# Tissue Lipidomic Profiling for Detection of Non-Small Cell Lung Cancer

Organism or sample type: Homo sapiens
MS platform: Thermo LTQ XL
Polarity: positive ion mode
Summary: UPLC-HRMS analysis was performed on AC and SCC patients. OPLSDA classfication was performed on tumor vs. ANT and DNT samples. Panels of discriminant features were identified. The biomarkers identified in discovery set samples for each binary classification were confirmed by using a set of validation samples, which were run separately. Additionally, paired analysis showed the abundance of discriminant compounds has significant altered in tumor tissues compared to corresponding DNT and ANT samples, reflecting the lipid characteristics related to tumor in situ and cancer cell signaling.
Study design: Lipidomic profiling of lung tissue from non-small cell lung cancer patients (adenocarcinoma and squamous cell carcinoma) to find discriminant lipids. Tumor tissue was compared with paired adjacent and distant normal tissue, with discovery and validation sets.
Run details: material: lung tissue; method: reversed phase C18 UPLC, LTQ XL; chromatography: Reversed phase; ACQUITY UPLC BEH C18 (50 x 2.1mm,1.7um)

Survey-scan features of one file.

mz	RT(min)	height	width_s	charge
374.3041	1.17	2.9e4	15	-
390.2780	1.17	2.8e4	15	-
470.3848	1.17	2.7e4	11	-
197.2235	1.17	1.7e4	23	-
414.3587	1.23	4.7e4	15	-
254.2489	1.23	3.3e4	11	-
312.3638	1.29	9.9e4	11	-
328.3224	1.29	9.5e4	11	1
402.3957	1.29	7.3e4	11	-
548.3729	1.29	5.8e4	15	-
302.2467	1.29	3.9e4	11	-
280.2572	1.29	9.1e3	15	-
280.2705	1.29	8.4e3	15	-
132.1021	1.36	7.9e4	26	-
533.4324	1.36	4.5e4	15	-
344.3169	1.36	2.2e4	23	-
623.3177	1.36	1.7e4	15	-
617.5994	1.36	1.5e4	15	1
506.3605	1.36	1.3e4	19	-
167.0134	1.36	7.5e3	38	-
177.0344	1.42	1.9e4	42	-
184.0740	1.42	1.7e4	42	-
650.4397	1.42	9.8e3	15	-
440.3735	1.42	8.2e3	15	-
468.3097	1.48	5.5e4	15	-
376.3200	1.48	4.2e4	15	-
336.3273	1.48	2.3e4	11	-
330.2473	1.48	1.5e4	15	-
273.2916	1.55	4.6e4	11	-
270.3171	1.55	3.6e4	11	-
472.4007	1.61	6.4e4	15	-
524.3547	1.61	5.6e4	15	-
546.3544	1.61	5.1e4	11	-
563.5315	1.61	3.9e4	19	-
524.3883	1.61	3.7e4	19	-
282.2733	1.61	3.5e4	19	1
563.5787	1.61	3.1e4	15	-
524.4117	1.61	2.9e4	11	-
282.2893	1.61	2.6e4	19	-
197.2283	1.61	2.1e4	34	-
